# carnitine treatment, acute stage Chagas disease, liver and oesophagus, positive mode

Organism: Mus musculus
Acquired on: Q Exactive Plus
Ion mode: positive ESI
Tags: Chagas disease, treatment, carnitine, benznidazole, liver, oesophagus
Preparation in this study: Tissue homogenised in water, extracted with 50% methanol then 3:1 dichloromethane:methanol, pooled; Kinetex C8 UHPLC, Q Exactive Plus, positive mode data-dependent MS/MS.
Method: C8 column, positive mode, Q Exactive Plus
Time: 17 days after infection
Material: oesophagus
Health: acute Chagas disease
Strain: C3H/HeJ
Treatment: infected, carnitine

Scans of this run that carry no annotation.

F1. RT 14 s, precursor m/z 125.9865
124.087 (33)
124.039 (41)
110.024 (107)
109.076 (42)
109.040 (36)
108.996 (60)
108.012 (999)
84.960 (71)
84.045 (42)
82.066 (43)

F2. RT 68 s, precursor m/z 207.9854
207.985 (23)
206.100 (23)
203.938 (21)
190.076 (137)
189.074 (999)
188.070 (45)
186.965 (75)
185.970 (25)
184.969 (420)
176.980 (46)
174.985 (210)
171.063 (73)
160.095 (90)
156.974 (41)
148.066 (58)
147.063 (762)
146.060 (224)
145.084 (183)
144.078 (46)
143.068 (35)
133.084 (73)
132.081 (29)
131.069 (25)
120.081 (22)
119.069 (284)
118.073 (22)
118.065 (139)
95.086 (27)
95.050 (22)
91.055 (25)
84.960 (53)
81.071 (27)
70.066 (28)
56.965 (35)

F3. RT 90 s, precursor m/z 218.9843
217.104 (452)
212.954 (39)
196.941 (86)
195.968 (99)
195.943 (123)
194.943 (912)
190.963 (249)
177.007 (26)
176.933 (131)
172.952 (999)
154.942 (449)
149.012 (57)
136.931 (187)
118.921 (24)
113.060 (24)
91.055 (29)
90.977 (26)
84.960 (38)
81.071 (22)
72.081 (38)
67.055 (20)
57.071 (22)
56.965 (68)
55.055 (20)

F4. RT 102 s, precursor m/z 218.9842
217.104 (454)
212.954 (42)
196.940 (121)
195.968 (100)
195.943 (133)
194.943 (999)
190.963 (217)
177.933 (21)
177.007 (31)
176.933 (109)
174.984 (31)
172.952 (923)
154.941 (442)
149.012 (48)
136.931 (180)
131.002 (21)
118.921 (25)
107.086 (21)
105.070 (24)
95.086 (27)
91.055 (25)
84.960 (41)
72.081 (34)
69.071 (26)
56.965 (79)

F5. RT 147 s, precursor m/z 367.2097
367.208 (999)
365.191 (19)
349.199 (13)
281.135 (8)
184.073 (9)
138.055 (25)
137.046 (8)
135.080 (7)
133.101 (8)
131.086 (7)
120.081 (12)
111.080 (7)
110.071 (8)
109.101 (10)
107.086 (10)
107.049 (10)
105.070 (13)
104.107 (12)
97.065 (9)
95.086 (18)
93.070 (22)
91.055 (17)
86.097 (27)
85.029 (17)
84.081 (14)
84.045 (11)
83.086 (9)
81.070 (24)
79.055 (17)
72.081 (7)
71.086 (7)
70.066 (21)
69.070 (13)
67.055 (24)
55.055 (11)

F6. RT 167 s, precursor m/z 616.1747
616.175 (999)
559.167 (37)
558.165 (273)
557.162 (762)
556.169 (19)
500.155 (18)
499.152 (197)
498.148 (595)
497.141 (312)
496.139 (20)
484.129 (58)
483.125 (125)
482.117 (40)
471.122 (15)
470.115 (18)
469.108 (21)
468.101 (32)
184.073 (25)
86.097 (17)

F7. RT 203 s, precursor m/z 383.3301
383.329 (999)
367.335 (174)
365.318 (426)
364.308 (221)
338.341 (215)
211.148 (157)
199.148 (182)
185.132 (153)
171.116 (167)
161.132 (196)
159.117 (334)
157.101 (350)
147.117 (219)
145.101 (276)
143.085 (151)
135.117 (219)
133.101 (257)
131.086 (203)
123.117 (166)
121.101 (232)
119.086 (257)
109.101 (349)
107.086 (340)
105.070 (380)
97.101 (286)
95.086 (757)
93.070 (357)
91.055 (195)
83.086 (463)
81.070 (672)
79.055 (219)
71.086 (274)
69.070 (617)
67.055 (368)
57.071 (418)
55.055 (337)

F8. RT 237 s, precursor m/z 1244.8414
828.548 (20)
807.568 (74)
806.562 (228)
805.552 (317)
804.549 (379)
783.567 (30)
782.567 (82)
747.487 (22)
746.479 (80)
745.475 (141)
622.486 (31)
621.485 (55)
185.077 (37)
184.073 (999)
146.982 (169)
125.000 (187)
104.107 (22)
98.984 (32)
95.086 (33)
91.055 (30)
86.097 (362)

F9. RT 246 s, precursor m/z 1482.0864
759.570 (94)
758.567 (229)
185.077 (47)
184.073 (999)
125.000 (198)

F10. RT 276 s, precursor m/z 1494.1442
1494.141 (89)
761.585 (34)
760.581 (93)
759.570 (27)
758.566 (37)
735.571 (54)
734.567 (118)
185.077 (50)
184.073 (999)
125.000 (207)
104.107 (23)

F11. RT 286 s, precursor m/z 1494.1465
1494.141 (89)
761.585 (27)
760.581 (88)
759.569 (23)
758.566 (35)
735.571 (43)
734.567 (112)
185.077 (45)
184.073 (999)
125.000 (222)
104.107 (22)

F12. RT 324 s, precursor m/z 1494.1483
1494.142 (102)
761.585 (38)
760.582 (117)
758.565 (21)
756.546 (22)
735.571 (44)
734.567 (129)
185.076 (39)
184.073 (999)
125.000 (217)
104.107 (23)

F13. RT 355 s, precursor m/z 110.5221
98.007 (35)
97.010 (136)
96.010 (105)
90.948 (22)
89.002 (92)
88.005 (289)
87.004 (999)
86.007 (58)
77.999 (126)
72.937 (32)

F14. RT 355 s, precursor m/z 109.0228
97.010 (24)
96.010 (124)
88.005 (69)
87.004 (999)
86.007 (68)
77.999 (151)
72.938 (25)

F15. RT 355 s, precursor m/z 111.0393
98.007 (45)
97.010 (143)
96.009 (124)
89.002 (111)
88.005 (303)
87.004 (999)
86.007 (29)
77.999 (126)
72.938 (41)

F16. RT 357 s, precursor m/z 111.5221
110.020 (30)
98.008 (64)
97.010 (151)
96.010 (124)
89.002 (82)
88.005 (264)
87.004 (999)
77.999 (117)
72.938 (30)
70.029 (31)

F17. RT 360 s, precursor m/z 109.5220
99.014 (21)
97.010 (58)
96.010 (111)
88.005 (122)
87.004 (999)
86.007 (56)
77.999 (127)
72.937 (28)

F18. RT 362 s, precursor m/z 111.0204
97.010 (46)
96.010 (119)
89.002 (30)
88.004 (108)
87.004 (999)
86.007 (20)
77.999 (141)
72.938 (31)

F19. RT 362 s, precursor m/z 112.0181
98.007 (47)
97.010 (186)
96.009 (167)
90.948 (61)
89.002 (129)
88.004 (330)
87.004 (999)
77.999 (122)
72.938 (137)
70.029 (93)

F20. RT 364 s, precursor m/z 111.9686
98.007 (40)
97.010 (66)
96.010 (151)
90.948 (22)
89.002 (39)
88.004 (113)
87.004 (999)
77.999 (126)
72.938 (94)
70.029 (37)

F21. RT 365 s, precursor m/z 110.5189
97.010 (38)
96.010 (115)
89.002 (20)
88.005 (72)
87.004 (999)
86.007 (59)
77.999 (132)
72.937 (34)

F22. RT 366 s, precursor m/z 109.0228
96.010 (114)
90.948 (21)
88.005 (23)
87.004 (999)
86.007 (63)
77.999 (147)
72.938 (29)

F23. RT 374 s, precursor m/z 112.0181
98.008 (66)
97.010 (190)
96.009 (134)
90.948 (46)
89.003 (96)
88.005 (279)
87.004 (999)
77.999 (163)
72.938 (206)
70.029 (62)

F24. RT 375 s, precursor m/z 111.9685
98.007 (29)
97.010 (101)
96.009 (133)
90.948 (30)
89.002 (51)
88.005 (154)
87.004 (999)
77.999 (113)
72.938 (96)
70.029 (31)

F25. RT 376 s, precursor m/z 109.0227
97.010 (27)
96.010 (114)
88.005 (41)
87.004 (999)
86.007 (52)
77.999 (129)
72.937 (26)

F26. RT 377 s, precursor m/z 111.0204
97.010 (71)
96.009 (111)
89.002 (41)
88.005 (115)
87.004 (999)
86.007 (31)
77.999 (125)
72.938 (39)

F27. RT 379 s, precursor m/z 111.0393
98.008 (27)
97.010 (102)
96.010 (130)
90.948 (20)
89.002 (56)
88.005 (155)
87.004 (999)
86.007 (24)
77.999 (111)
72.938 (40)

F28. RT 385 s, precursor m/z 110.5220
98.007 (51)
97.010 (150)
96.009 (120)
90.948 (22)
89.002 (82)
88.004 (233)
87.004 (999)
86.007 (63)
77.999 (113)
72.937 (28)

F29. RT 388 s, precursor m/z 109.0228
97.010 (53)
96.010 (122)
88.005 (88)
87.004 (999)
86.007 (59)
77.999 (123)
72.938 (29)

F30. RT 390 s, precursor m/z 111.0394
98.007 (66)
97.010 (170)
96.009 (144)
89.002 (107)
88.005 (301)
87.004 (999)
86.007 (31)
77.999 (87)
72.938 (24)
70.942 (26)
70.029 (87)
67.055 (21)
